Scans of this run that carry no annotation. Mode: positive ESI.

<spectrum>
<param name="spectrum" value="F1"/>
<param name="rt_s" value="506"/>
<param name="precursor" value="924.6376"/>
<mz>141.1643 177.1117 273.2422 907.6151 908.6138 909.6098 921.5388 922.0096 922.9338 923.0142</mz>
<RelativeIntensity>32 33 21 294 102 39 27 1000 22 235</RelativeIntensity>
</spectrum>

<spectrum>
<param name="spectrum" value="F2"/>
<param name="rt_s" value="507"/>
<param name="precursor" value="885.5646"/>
<mz>99.0806 113.0583 133.0923 164.9232 213.1959 252.1459 291.1438 323.0804 362.2451 383.2168 425.0237 472.3271 490.5250 571.3032 616.4363 843.5638 864.5900 865.5861 882.6495 883.4927 883.5524 885.5639</mz>
<RelativeIntensity>37 48 40 47 39 38 40 39 44 44 40 38 44 52 64 44 51 61 37 54 73 1000</RelativeIntensity>
</spectrum>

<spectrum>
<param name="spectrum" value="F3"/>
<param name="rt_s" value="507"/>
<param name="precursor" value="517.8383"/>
<mz>133.0830 151.0933 169.0227 177.1093 266.1399 288.1736 294.1348 305.2068 307.2594 333.1926 389.1649 401.2746 402.1644 411.1380 430.2580 455.1793 457.3228 477.2098 489.3501 499.1895 509.8354 515.3639</mz>
<RelativeIntensity>142 121 110 247 122 104 121 96 177 123 120 112 102 128 127 145 182 194 152 100 96 1000</RelativeIntensity>
</spectrum>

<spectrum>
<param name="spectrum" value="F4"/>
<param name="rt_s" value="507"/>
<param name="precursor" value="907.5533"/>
<mz>179.1308 217.1591 321.9123 327.2074 337.0944 349.2083 411.3685 417.1985 433.2579 437.3265 480.2652 495.2603 511.3349 591.3020 592.3286 611.3838 645.3651 717.4172 903.5231 904.5988 905.5448 907.5502</mz>
<RelativeIntensity>42 31 40 35 32 41 33 48 41 32 33 43 39 36 42 32 36 33 31 76 42 1000</RelativeIntensity>
</spectrum>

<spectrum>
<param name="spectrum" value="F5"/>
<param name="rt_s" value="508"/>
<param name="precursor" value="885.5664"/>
<mz>133.0994 135.0789 149.0962 193.1135 229.1834 292.1945 363.1341 404.7076 411.1554 427.2823 427.3224 455.1512 489.3346 490.3330 551.3312 611.3723 634.3696 686.3415 864.5793 865.5807 883.5182 885.5703</mz>
<RelativeIntensity>34 30 44 30 31 29 41 41 38 29 37 37 34 38 31 31 32 32 66 37 30 1000</RelativeIntensity>
</spectrum>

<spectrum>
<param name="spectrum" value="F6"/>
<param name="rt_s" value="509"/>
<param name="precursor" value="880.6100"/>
<mz>133.0842 141.1600 169.0273 195.1021 229.2164 257.0752 273.2444 323.2336 371.2189 415.2412 503.3035 530.3193 537.3101 548.3450 567.3154 723.4437 863.5839 864.5845 865.5883 877.5143 877.5920 878.6351</mz>
<RelativeIntensity>100 46 83 60 88 46 123 42 44 86 83 45 54 49 78 105 1000 355 196 48 87 43</RelativeIntensity>
</spectrum>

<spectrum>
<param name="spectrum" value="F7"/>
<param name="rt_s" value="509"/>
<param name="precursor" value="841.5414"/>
<mz>131.0866 149.0585 169.1915 177.1137 184.0757 353.4115 365.1367 366.1455 393.2034 398.2099 445.3011 489.3444 495.2610 496.2584 497.2642 497.3694 551.2958 586.3610 595.3158 602.2960 637.6140 841.5393</mz>
<RelativeIntensity>25 31 26 53 37 36 48 27 33 31 47 58 39 26 82 44 50 25 40 31 27 1000</RelativeIntensity>
</spectrum>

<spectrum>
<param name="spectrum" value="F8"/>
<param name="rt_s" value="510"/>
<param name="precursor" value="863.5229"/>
<mz>118.0749 133.0838 145.0648 177.0928 184.1117 203.1839 231.1724 246.1629 347.1499 365.1402 399.3492 445.3343 484.3875 519.2609 523.2884 545.3538 656.6364 807.4018 859.5328 861.5235 861.5635 863.5244</mz>
<RelativeIntensity>40 72 39 38 39 42 37 44 43 37 38 36 63 36 50 39 41 36 69 55 58 1000</RelativeIntensity>
</spectrum>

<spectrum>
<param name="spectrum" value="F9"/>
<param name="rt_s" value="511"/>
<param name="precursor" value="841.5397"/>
<mz>184.0721 231.0682 305.1623 367.1073 369.2860 379.2043 411.1355 461.2451 489.3438 497.2787 499.3847 500.3818 505.3317 523.2954 601.3102 602.3188 653.4835 820.5684 821.5601 839.5297 839.5894 841.5404</mz>
<RelativeIntensity>28 25 26 38 26 26 49 26 39 25 25 27 35 28 119 52 27 49 39 41 25 1000</RelativeIntensity>
</spectrum>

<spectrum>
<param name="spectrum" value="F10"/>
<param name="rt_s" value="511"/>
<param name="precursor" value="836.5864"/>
<mz>133.0879 213.0536 229.2155 230.2176 239.1475 261.1266 273.2388 337.1027 365.1335 459.2755 495.2594 497.2640 503.2894 601.3108 602.3159 819.4303 819.5558 820.5634 821.5644 833.5088 833.5537 834.5115</mz>
<RelativeIntensity>130 220 207 101 112 180 228 102 232 116 96 94 132 799 122 110 1000 612 192 126 103 108</RelativeIntensity>
</spectrum>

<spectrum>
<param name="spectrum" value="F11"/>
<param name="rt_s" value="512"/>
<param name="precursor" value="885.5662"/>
<mz>109.1022 117.0928 133.0828 133.0987 178.1109 185.1885 247.2087 251.1253 273.2361 337.1018 372.2228 411.1311 423.2760 533.3633 575.3170 601.3115 602.3212 864.5961 865.5781 883.5023 883.5931 885.5670</mz>
<RelativeIntensity>18 17 19 24 18 26 22 17 22 24 17 22 18 36 19 70 21 26 24 36 24 1000</RelativeIntensity>
</spectrum>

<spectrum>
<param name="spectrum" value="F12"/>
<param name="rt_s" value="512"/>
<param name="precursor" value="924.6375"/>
<mz>117.0917 141.1641 177.1103 185.1832 221.1354 229.2174 257.0792 265.1611 273.2412 415.2413 429.6760 459.2659 503.2978 504.3024 547.3256 601.3085 602.3121 907.6071 908.6137 909.6168 922.0079 923.0126</mz>
<RelativeIntensity>24 63 22 33 37 53 24 29 73 37 23 46 44 23 73 91 33 456 224 62 1000 276</RelativeIntensity>
</spectrum>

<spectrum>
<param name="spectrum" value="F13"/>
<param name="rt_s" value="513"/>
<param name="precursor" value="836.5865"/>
<mz>133.0837 141.1611 177.1104 221.1348 229.2131 261.1294 265.1657 273.2377 293.2075 416.2332 459.2758 491.3411 503.2998 523.2915 601.3120 602.3138 603.3123 819.5569 820.5649 833.5287 834.4793 834.5238</mz>
<RelativeIntensity>74 86 70 43 57 88 62 150 47 45 95 44 105 48 1000 250 49 572 218 53 55 52</RelativeIntensity>
</spectrum>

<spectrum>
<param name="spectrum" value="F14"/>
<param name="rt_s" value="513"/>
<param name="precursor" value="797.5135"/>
<mz>133.0869 177.1103 179.1071 184.0753 217.1072 337.1044 367.1075 419.2143 445.3173 453.3299 479.3495 481.2766 482.2816 483.2761 483.3715 489.3462 490.3587 601.3279 776.5471 795.4857 795.5424 797.5132</mz>
<RelativeIntensity>38 27 26 60 57 180 36 25 45 25 34 1000 237 86 80 38 26 66 35 45 61 807</RelativeIntensity>
</spectrum>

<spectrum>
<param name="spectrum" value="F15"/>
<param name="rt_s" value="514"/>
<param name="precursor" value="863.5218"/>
<mz>92.0579 133.0940 137.0235 175.0981 193.1553 222.1321 229.1418 273.1879 275.2708 286.1122 294.2129 306.8644 481.2762 519.4213 571.3000 575.0150 601.3071 602.3165 786.4661 860.5646 861.5295 863.5210</mz>
<RelativeIntensity>30 29 29 35 52 27 34 29 29 34 29 35 43 30 36 28 159 50 28 34 32 1000</RelativeIntensity>
</spectrum>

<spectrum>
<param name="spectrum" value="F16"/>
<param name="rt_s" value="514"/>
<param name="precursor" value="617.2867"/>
<mz>145.0979 153.1363 184.0688 203.0538 203.1067 304.0976 313.1714 319.1891 321.2755 331.0705 337.0990 367.1330 401.2876 411.3764 459.2638 479.2537 500.3347 562.2331 599.4361 614.4285 615.4196 617.2825</mz>
<RelativeIntensity>110 103 84 122 97 90 92 84 85 104 205 93 91 87 137 82 93 121 119 93 1000 927</RelativeIntensity>
</spectrum>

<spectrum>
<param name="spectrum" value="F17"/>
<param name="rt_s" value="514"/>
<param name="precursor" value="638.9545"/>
<mz>115.0770 117.0912 175.1336 186.1252 233.1717 255.1544 291.2158 325.1976 326.1984 327.2521 337.1018 338.1047 395.3621 396.3711 411.3510 425.2769 447.2833 506.3335 621.4138 635.4885 637.2917 637.3990</mz>
<RelativeIntensity>50 134 331 73 217 77 84 1000 215 49 501 186 55 48 60 48 50 49 120 48 125 118</RelativeIntensity>
</spectrum>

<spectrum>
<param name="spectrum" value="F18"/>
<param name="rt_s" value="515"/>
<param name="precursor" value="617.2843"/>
<mz>109.1000 135.1148 137.1336 149.0546 150.0979 153.0977 169.0150 177.1012 203.0526 239.1653 283.1733 283.2794 318.1746 331.0700 337.1055 337.2031 365.1377 425.1704 516.2321 561.3061 615.4120 617.2846</mz>
<RelativeIntensity>70 57 60 55 57 101 56 54 76 60 77 57 56 71 93 59 68 56 63 59 504 1000</RelativeIntensity>
</spectrum>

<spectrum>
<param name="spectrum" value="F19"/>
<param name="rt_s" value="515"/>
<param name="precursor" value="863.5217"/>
<mz>119.0490 161.1131 194.1218 233.1186 235.1371 292.2450 295.1425 311.1997 345.0916 455.2586 464.1861 465.3063 480.1783 481.2851 483.3870 601.3063 602.3433 819.5657 860.6008 861.5690 861.6092 863.5223</mz>
<RelativeIntensity>43 41 35 35 26 26 31 29 27 30 33 35 30 31 28 107 31 40 50 42 33 1000</RelativeIntensity>
</spectrum>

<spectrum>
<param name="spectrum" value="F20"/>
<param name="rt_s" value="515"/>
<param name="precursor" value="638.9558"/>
<mz>117.0890 161.1141 175.1306 233.1749 255.1548 305.1811 319.0533 325.2003 326.1993 337.1031 338.1092 371.2247 375.1218 389.2593 395.3604 409.2860 449.1985 485.3248 579.3403 637.2924 637.3860 637.4352</mz>
<RelativeIntensity>220 79 146 159 78 83 95 668 123 1000 235 91 94 108 130 77 119 81 91 257 232 172</RelativeIntensity>
</spectrum>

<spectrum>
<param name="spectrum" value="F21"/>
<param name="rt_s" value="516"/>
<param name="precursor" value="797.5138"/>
<mz>139.1107 184.0728 215.1406 251.0897 323.0894 337.1018 338.1081 353.2236 365.1322 367.1166 445.3202 481.2752 482.2800 482.3662 483.2716 483.3844 489.3477 601.3110 794.5377 795.5361 795.6348 797.5162</mz>
<RelativeIntensity>22 50 21 21 21 221 58 24 35 41 34 1000 274 26 33 72 24 35 25 50 21 655</RelativeIntensity>
</spectrum>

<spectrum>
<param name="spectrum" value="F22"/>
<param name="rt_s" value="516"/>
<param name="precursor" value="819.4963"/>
<mz>89.0623 105.0391 135.1194 170.1941 184.0754 280.2650 337.1049 365.1361 371.2114 425.3463 481.2720 502.2936 601.3152 619.5964 636.5919 637.5953 659.4191 744.2430 746.5878 801.6148 817.5527 819.4991</mz>
<RelativeIntensity>26 33 33 27 36 37 46 222 36 26 175 26 34 29 34 35 30 28 27 29 26 1000</RelativeIntensity>
</spectrum>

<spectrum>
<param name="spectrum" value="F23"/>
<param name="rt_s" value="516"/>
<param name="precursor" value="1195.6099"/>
<mz>267.1135 429.3644 480.2966 497.3122 507.9937 564.2981 580.3262 601.2974 602.3166 615.3896 617.2897 617.4290 618.2855 619.2768 619.4478 620.2554 621.4001 692.6516 725.3546 733.3303 879.9989 1072.6456</mz>
<RelativeIntensity>84 74 70 86 102 89 73 326 215 98 1000 71 315 110 69 73 164 76 78 71 86 96</RelativeIntensity>
</spectrum>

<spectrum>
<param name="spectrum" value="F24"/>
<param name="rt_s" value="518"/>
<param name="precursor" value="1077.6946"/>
<mz>131.0686 139.1104 194.1405 227.1758 239.1799 353.8558 392.4148 406.7211 410.3497 483.3842 497.3663 499.3782 500.3748 579.3203 601.3072 602.3080 614.4114 617.2927 631.4191 801.7762 1075.6899 1075.7643</mz>
<RelativeIntensity>40 40 39 40 50 45 46 42 40 75 39 170 80 58 1000 331 50 38 37 63 94 49</RelativeIntensity>
</spectrum>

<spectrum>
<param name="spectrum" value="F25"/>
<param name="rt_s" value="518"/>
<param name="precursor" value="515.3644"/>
<mz>107.0473 109.0988 117.0859 124.9962 154.0850 187.1470 227.1284 245.1401 255.2280 273.2082 275.0852 312.2005 337.0975 347.2406 365.1325 365.2632 371.2554 374.0992 411.2698 415.2814 429.2981 513.3442</mz>
<RelativeIntensity>391 685 381 346 526 350 931 343 440 377 408 433 429 412 450 408 602 502 357 422 561 1000</RelativeIntensity>
</spectrum>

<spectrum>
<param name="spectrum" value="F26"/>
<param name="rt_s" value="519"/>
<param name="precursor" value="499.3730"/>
<mz>109.0988 125.0936 135.1170 147.1198 181.1190 195.1126 225.0399 229.1517 231.2150 254.0972 259.0354 259.0854 261.1069 270.1876 277.2573 331.2359 339.2342 357.2317 409.2985 497.2664 497.3539 499.3695</mz>
<RelativeIntensity>34 34 33 33 35 37 33 37 34 36 36 36 110 33 33 33 40 41 65 49 278 1000</RelativeIntensity>
</spectrum>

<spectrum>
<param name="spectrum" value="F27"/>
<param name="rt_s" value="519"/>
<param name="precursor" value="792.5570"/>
<mz>125.0017 184.0733 185.0749 213.0538 229.2153 270.0843 273.2464 337.1013 365.1344 371.2194 447.3045 459.2724 479.2584 481.2741 482.2693 503.3003 605.5466 606.5494 775.5322 776.5305 777.5389 789.4891</mz>
<RelativeIntensity>117 972 185 137 140 115 175 1000 228 176 160 190 344 432 149 124 429 114 770 541 117 207</RelativeIntensity>
</spectrum>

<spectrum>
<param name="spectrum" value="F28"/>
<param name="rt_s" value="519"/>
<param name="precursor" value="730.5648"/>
<mz>89.0569 99.0861 133.0826 146.9807 177.1088 184.0726 235.1302 241.1478 245.2205 277.2163 337.1065 343.3225 399.6911 415.2474 435.2301 453.2350 613.3997 639.3976 668.4943 714.5352 728.5230 730.5603</mz>
<RelativeIntensity>259 255 427 314 352 1000 641 277 239 345 507 255 257 311 252 243 245 236 448 266 286 548</RelativeIntensity>
</spectrum>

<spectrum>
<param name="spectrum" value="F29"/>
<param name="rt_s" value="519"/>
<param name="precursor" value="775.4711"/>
<mz>176.1147 184.0726 195.1247 227.1632 231.0621 317.2042 325.2023 337.0982 342.3128 361.2139 365.1339 366.1348 435.2175 463.3163 465.3273 503.2838 671.3802 731.4700 757.5604 773.4697 773.5089 775.4676</mz>
<RelativeIntensity>45 261 47 39 43 39 101 63 39 41 139 65 82 82 52 83 39 39 41 84 64 1000</RelativeIntensity>
</spectrum>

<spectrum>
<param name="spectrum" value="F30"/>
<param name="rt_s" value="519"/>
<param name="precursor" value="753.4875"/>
<mz>149.0571 164.9173 177.1127 184.0720 195.1189 255.1264 300.2920 323.0883 324.0953 337.1065 362.2684 363.2856 365.1316 371.2192 401.2894 419.2146 435.2048 436.2169 436.3243 445.3152 751.5071 753.4819</mz>
<RelativeIntensity>91 68 56 84 56 61 65 102 61 103 60 58 74 56 94 57 84 71 72 74 55 1000</RelativeIntensity>
</spectrum>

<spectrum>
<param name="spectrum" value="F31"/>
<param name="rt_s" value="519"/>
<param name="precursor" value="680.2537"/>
<mz>184.0730 243.0981 337.1029 338.1048 365.1334 365.1936 366.1365 367.1420 537.4872 613.3957 621.4105</mz>
<RelativeIntensity>62 31 493 123 1000 22 179 39 22 24 21</RelativeIntensity>
</spectrum>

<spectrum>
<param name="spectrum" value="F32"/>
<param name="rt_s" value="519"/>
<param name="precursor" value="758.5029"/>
<mz>97.0660 115.0763 124.9966 147.1147 149.1309 159.1356 184.0718 185.0748 276.2267 283.2587 323.1444 330.9309 338.1130 358.2618 445.2311 574.4153 742.4395 754.5023 755.4936 756.4824 756.5379 758.5013</mz>
<RelativeIntensity>55 69 55 58 48 46 1000 110 69 109 46 47 51 63 77 46 61 91 178 55 86 653</RelativeIntensity>
</spectrum>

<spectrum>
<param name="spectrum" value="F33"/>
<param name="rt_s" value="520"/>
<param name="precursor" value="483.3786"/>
<mz>91.0711 95.0854 121.0979 125.0957 128.1102 138.0897 154.0910 203.1002 243.1328 262.1234 275.1658 277.2192 297.1893 311.2596 337.0998 384.3109 385.3243 409.2625 448.4071 481.3311 481.3736 483.3763</mz>
<RelativeIntensity>90 59 76 73 64 79 104 62 106 59 61 80 76 71 140 65 59 62 60 138 114 1000</RelativeIntensity>
</spectrum>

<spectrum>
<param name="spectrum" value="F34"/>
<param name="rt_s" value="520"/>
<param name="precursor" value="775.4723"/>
<mz>89.0821 105.0646 133.0841 168.1025 169.0270 184.0732 185.0703 185.1934 186.1887 257.0775 276.2314 319.1881 325.2021 343.1594 365.1338 435.2124 471.2874 716.4883 771.5200 772.5202 773.4845 775.4662</mz>
<RelativeIntensity>32 25 32 27 38 377 48 33 26 41 35 27 27 27 103 38 26 25 29 26 60 1000</RelativeIntensity>
</spectrum>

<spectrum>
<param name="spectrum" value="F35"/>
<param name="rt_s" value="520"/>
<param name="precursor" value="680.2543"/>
<mz>184.0720 262.9952 337.1032 338.1058 339.1093 365.1350 366.1382 537.4871 538.4791 613.3965</mz>
<RelativeIntensity>64 26 407 77 27 1000 223 22 35 33</RelativeIntensity>
</spectrum>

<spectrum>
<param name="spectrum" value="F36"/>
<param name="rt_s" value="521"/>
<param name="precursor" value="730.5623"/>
<mz>139.1210 142.1293 146.9810 149.0628 162.1215 177.1136 184.0739 227.1238 243.2112 260.2321 299.2866 337.2717 339.2924 415.2388 417.2979 419.3092 514.4642 515.3842 589.5212 727.4677 727.5339 730.5587</mz>
<RelativeIntensity>270 290 247 290 252 330 1000 245 354 936 350 312 412 305 330 321 272 294 292 385 376 463</RelativeIntensity>
</spectrum>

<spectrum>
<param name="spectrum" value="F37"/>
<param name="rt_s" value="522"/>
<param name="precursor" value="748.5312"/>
<mz>133.0877 177.1072 184.0750 186.0766 273.2422 323.1354 327.2341 337.1064 338.1040 365.1438 435.2088 437.3205 547.3140 561.4874 570.4680 590.4795 605.5363 731.5103 732.5027 745.4487 746.5739 748.5320</mz>
<RelativeIntensity>281 117 1000 152 138 87 97 223 100 147 508 95 119 93 172 100 120 401 374 96 87 139</RelativeIntensity>
</spectrum>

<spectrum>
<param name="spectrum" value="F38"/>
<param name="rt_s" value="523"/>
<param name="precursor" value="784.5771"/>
<mz>134.1088 177.1108 184.0731 185.0819 203.0502 277.2231 308.2642 309.2785 310.2821 335.2595 353.2965 365.1360 467.2639 468.2730 498.2795 523.3003 600.4967 603.5258 781.5734 782.5536 782.6107 784.5714</mz>
<RelativeIntensity>32 74 1000 54 34 33 32 644 151 33 51 55 37 51 33 38 38 33 46 38 31 141</RelativeIntensity>
</spectrum>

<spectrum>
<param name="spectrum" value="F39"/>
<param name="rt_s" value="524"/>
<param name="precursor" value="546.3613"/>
<mz>177.0562 179.0694 207.0663 223.0578 225.0777 233.0769 241.0657 251.0533 251.1255 252.0569 253.0629 269.0619 270.0655 279.1202 297.1335 307.1152 308.1183 325.1251 326.1281 337.1022 381.1888 528.4266</mz>
<RelativeIntensity>64 56 229 205 43 76 80 1000 87 194 59 437 101 166 89 184 37 599 103 194 269 40</RelativeIntensity>
</spectrum>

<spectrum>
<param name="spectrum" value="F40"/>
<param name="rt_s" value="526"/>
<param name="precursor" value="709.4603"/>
<mz>177.1093 178.1221 184.0729 185.0722 203.0652 293.2065 309.2815 327.1988 337.1053 357.2507 365.1339 366.1388 383.2295 401.2864 445.3130 523.4661 524.4761 567.5496 706.4628 706.5229 707.4859 709.4623</mz>
<RelativeIntensity>53 51 529 51 48 52 59 58 65 63 1000 220 56 93 98 70 55 51 48 61 100 825</RelativeIntensity>
</spectrum>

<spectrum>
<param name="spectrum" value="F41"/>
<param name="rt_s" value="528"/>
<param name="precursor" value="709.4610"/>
<mz>184.0740 185.0779 185.1127 193.1230 279.0617 293.2115 337.1021 357.2621 365.1346 366.1381 367.1443 383.2310 401.2839 445.3134 523.4747 524.4682 566.5417 706.4965 707.4453 707.4767 707.5189 709.4576</mz>
<RelativeIntensity>850 70 69 59 63 104 76 95 1000 273 70 60 200 69 73 70 126 82 90 84 69 745</RelativeIntensity>
</spectrum>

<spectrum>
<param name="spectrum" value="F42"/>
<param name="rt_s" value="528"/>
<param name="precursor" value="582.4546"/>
<mz>85.0636 89.0609 124.9993 180.9903 187.1071 216.9903 219.2046 234.9941 244.9844 262.9920 263.9958 265.2027 267.1174 278.1480 283.2610 287.1534 291.0636 337.1082 339.1068 461.3281 512.3346 580.4191</mz>
<RelativeIntensity>90 224 83 116 83 83 78 145 132 276 79 93 83 84 1000 91 132 96 97 94 112 100</RelativeIntensity>
</spectrum>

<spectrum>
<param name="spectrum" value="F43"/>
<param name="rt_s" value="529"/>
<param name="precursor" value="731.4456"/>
<mz>184.0732 201.1631 227.1258 231.0963 257.2357 325.2200 325.2576 337.1050 365.1315 371.2319 411.2196 438.1657 507.3680 554.4354 572.4266 687.4388 710.6434 713.4294 727.5690 728.4349 729.4464 731.4438</mz>
<RelativeIntensity>341 36 72 33 41 34 52 52 56 35 44 34 54 41 34 38 33 42 41 41 203 1000</RelativeIntensity>
</spectrum>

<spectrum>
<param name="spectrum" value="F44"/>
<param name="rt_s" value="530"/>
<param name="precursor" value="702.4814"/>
<mz>117.0901 133.0865 163.0733 184.0718 185.0751 266.2818 311.2741 337.1002 337.2703 338.2780 339.2852 340.2981 349.0536 364.2684 365.1321 429.2629 524.4315 621.4226 687.4734 699.4279 700.4470 702.4824</mz>
<RelativeIntensity>69 43 71 1000 39 36 42 39 119 54 74 38 44 48 76 44 36 37 56 35 53 333</RelativeIntensity>
</spectrum>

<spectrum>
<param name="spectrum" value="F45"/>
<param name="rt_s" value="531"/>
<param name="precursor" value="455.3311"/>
<mz>98.9788 105.0715 121.0977 133.0996 135.0874 149.0944 149.1331 160.1196 173.1299 174.1023 188.1507 199.1474 210.1375 215.1387 221.2254 235.1278 277.2280 297.1793 326.2970 437.3336 453.3453 455.3338</mz>
<RelativeIntensity>49 57 65 45 51 48 43 61 53 47 57 56 51 48 48 47 45 47 57 80 98 1000</RelativeIntensity>
</spectrum>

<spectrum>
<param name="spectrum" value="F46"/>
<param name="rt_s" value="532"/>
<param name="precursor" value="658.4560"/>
<mz>91.0519 117.0885 133.0815 140.0662 159.1180 189.1827 199.1558 207.0951 213.0656 215.1597 277.0347 309.2709 311.2925 317.2078 329.1713 415.2480 479.3326 503.3033 549.3584 607.2965 643.4465 658.4559</mz>
<RelativeIntensity>49 59 50 52 95 54 51 80 53 52 50 80 81 83 51 65 49 59 62 51 156 1000</RelativeIntensity>
</spectrum>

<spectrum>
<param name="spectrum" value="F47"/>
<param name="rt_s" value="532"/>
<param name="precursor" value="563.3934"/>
<mz>121.0590 124.0481 125.0911 165.0855 166.0921 193.0493 207.0977 207.1355 208.1382 209.1545 215.1303 249.1497 251.1200 261.1102 267.1514 269.1338 293.1333 313.2802 326.2058 337.1049 366.2722 561.3691</mz>
<RelativeIntensity>81 215 81 179 93 130 280 1000 133 86 181 151 224 91 99 108 99 98 116 173 83 107</RelativeIntensity>
</spectrum>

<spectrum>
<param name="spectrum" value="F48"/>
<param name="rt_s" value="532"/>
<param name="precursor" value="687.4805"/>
<mz>85.0946 113.0353 123.0799 135.1184 311.2665 327.1322 335.2159 337.1072 347.1770 349.2737 359.2173 391.2487 401.2746 433.3259 516.3356 526.4396 549.4874 644.4635 684.4845 685.4052 685.4686 685.5251</mz>
<RelativeIntensity>257 249 243 247 259 226 499 425 224 238 281 222 240 243 226 232 806 236 377 676 1000 293</RelativeIntensity>
</spectrum>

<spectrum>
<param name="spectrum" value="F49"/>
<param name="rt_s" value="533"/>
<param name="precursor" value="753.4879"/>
<mz>113.0610 149.0588 184.0722 227.1203 239.1497 277.2140 307.1860 323.0878 337.0985 357.2563 401.2876 429.1624 445.3097 464.2506 489.3517 732.5161 733.5149 750.4767 751.4550 751.5002 751.5425 753.4868</mz>
<RelativeIntensity>24 27 140 38 55 39 23 83 37 49 96 27 35 24 26 39 41 27 43 38 47 1000</RelativeIntensity>
</spectrum>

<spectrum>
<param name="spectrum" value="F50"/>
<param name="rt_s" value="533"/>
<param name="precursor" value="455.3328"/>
<mz>108.0911 109.1032 121.1004 123.1245 127.0724 135.0772 139.1472 145.1025 146.1044 147.1180 167.0817 175.1460 199.1133 313.2513 319.2230 320.2287 407.2029 435.3269 437.3372 438.2071 453.3304 455.3314</mz>
<RelativeIntensity>106 103 79 71 63 78 59 101 63 101 70 75 77 99 126 61 63 81 98 60 171 1000</RelativeIntensity>
</spectrum>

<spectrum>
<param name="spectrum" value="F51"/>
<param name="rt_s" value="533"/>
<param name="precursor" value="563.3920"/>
<mz>131.0835 147.0760 165.0881 166.0870 179.0756 207.1008 207.1358 208.1060 208.1362 211.1650 249.1434 250.1511 251.1189 252.1271 255.2280 267.1546 307.1466 309.2753 325.1969 561.3737 561.4139 563.3853</mz>
<RelativeIntensity>52 56 183 86 64 113 1000 50 79 53 203 57 153 88 70 224 50 97 51 81 124 171</RelativeIntensity>
</spectrum>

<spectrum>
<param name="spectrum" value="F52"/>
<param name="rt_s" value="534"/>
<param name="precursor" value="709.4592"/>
<mz>184.0714 185.0776 227.1260 279.0622 279.2295 295.2285 323.0819 337.1044 357.2552 365.1331 366.1465 393.1987 401.2887 402.2867 437.2248 523.3621 675.4517 706.4242 706.4671 707.4108 707.4631 709.4603</mz>
<RelativeIntensity>298 62 47 60 37 46 58 75 101 266 42 41 94 36 37 41 44 42 40 124 116 1000</RelativeIntensity>
</spectrum>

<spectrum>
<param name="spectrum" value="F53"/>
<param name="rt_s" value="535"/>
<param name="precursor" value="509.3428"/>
<mz>119.0859 124.0855 135.1192 139.1114 147.1133 149.0955 159.1142 161.1291 175.1478 184.1310 197.0767 207.1254 221.0069 231.0659 234.0807 234.1265 319.2259 491.3106 506.3561 507.3287 507.3635 509.3401</mz>
<RelativeIntensity>113 59 79 78 71 103 71 69 88 71 62 64 94 128 61 63 121 59 93 133 183 1000</RelativeIntensity>
</spectrum>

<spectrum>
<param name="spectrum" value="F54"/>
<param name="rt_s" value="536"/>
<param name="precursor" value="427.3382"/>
<mz>81.0716 88.0438 109.1021 120.0906 121.0993 124.0741 131.0838 137.1302 147.1161 160.1194 161.1266 163.0762 163.1491 180.1469 197.1347 201.1604 239.1293 255.1014 307.2318 319.2291 425.3479 427.3410</mz>
<RelativeIntensity>48 62 64 55 59 66 49 105 86 53 77 62 52 49 51 48 63 49 52 53 49 1000</RelativeIntensity>
</spectrum>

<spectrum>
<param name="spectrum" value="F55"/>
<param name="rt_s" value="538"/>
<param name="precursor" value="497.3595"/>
<mz>93.0657 95.0849 114.0561 133.0986 137.1413 139.1159 140.0572 147.0740 147.1209 155.0647 165.1292 216.1364 263.1628 283.2625 303.2078 400.2923 400.3180 413.2941 477.3306 495.3448 495.3858 497.3636</mz>
<RelativeIntensity>85 73 75 82 73 74 91 74 89 91 105 97 111 99 80 73 96 86 87 89 95 1000</RelativeIntensity>
</spectrum>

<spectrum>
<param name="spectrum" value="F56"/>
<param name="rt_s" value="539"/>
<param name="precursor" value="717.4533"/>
<mz>95.0861 109.0590 154.0920 164.9164 184.0737 228.1367 247.0613 337.0560 337.1077 371.2859 383.2459 421.2207 475.2588 529.3530 538.4510 575.5072 576.5054 629.3577 647.4115 699.4316 715.4438 717.4508</mz>
<RelativeIntensity>60 61 57 75 376 57 56 99 299 63 57 91 102 109 109 160 201 105 66 61 170 1000</RelativeIntensity>
</spectrum>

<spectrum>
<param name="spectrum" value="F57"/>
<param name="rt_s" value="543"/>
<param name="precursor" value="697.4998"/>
<mz>117.0902 175.1323 186.1227 233.1727 267.1618 273.2052 291.2140 311.2483 327.2258 337.2711 349.2604 367.0614 371.2360 389.2525 390.2543 423.1341 423.2767 425.1325 447.2879 505.3368 695.4722 697.4964</mz>
<RelativeIntensity>544 1000 265 867 253 180 514 220 253 291 428 287 368 296 200 271 193 187 186 294 212 398</RelativeIntensity>
</spectrum>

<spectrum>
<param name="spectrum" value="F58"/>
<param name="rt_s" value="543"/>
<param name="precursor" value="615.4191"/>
<mz>95.0864 124.9997 139.1138 141.0667 175.1128 191.1476 194.0857 222.1522 231.0572 277.1491 299.1937 309.2732 317.1742 318.1821 337.1000 499.2972 557.3948 599.4329 600.4531 601.4293 613.4252 615.4230</mz>
<RelativeIntensity>32 60 35 32 52 41 37 32 37 42 33 36 221 34 198 35 33 36 41 33 290 1000</RelativeIntensity>
</spectrum>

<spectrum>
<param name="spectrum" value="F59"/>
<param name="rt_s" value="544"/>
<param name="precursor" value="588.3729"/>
<mz>121.1031 153.0171 157.0144 165.0177 190.9966 192.0018 209.0064 210.0116 227.0219 237.0017 237.0749 238.0057 239.0059 255.0128 256.0206 273.0264 305.2442 311.0742 367.1427 441.2190 585.4348 586.3730</mz>
<RelativeIntensity>28 30 21 135 149 48 576 51 48 1000 21 143 30 437 33 36 77 94 42 28 28 34</RelativeIntensity>
</spectrum>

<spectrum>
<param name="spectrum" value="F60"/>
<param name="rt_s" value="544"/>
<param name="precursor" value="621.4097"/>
<mz>146.9813 167.0306 168.0331 195.0976 275.1593 279.0193 279.0594 313.2330 314.2324 327.1923 337.1037 338.1051 357.2602 358.2643 393.1923 409.2914 437.2226 481.2704 618.4276 619.4138 619.4554 621.4127</mz>
<RelativeIntensity>84 62 45 62 49 47 64 178 48 72 1000 260 213 54 66 49 63 91 49 75 184 910</RelativeIntensity>
</spectrum>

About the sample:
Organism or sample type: Homo sapiens
MS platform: maXis
Study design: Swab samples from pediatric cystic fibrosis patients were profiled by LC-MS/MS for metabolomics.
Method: maXis LC-MS/MS
Clinical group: pediatric cystic fibrosis
Dataset: Pediatric CF samples
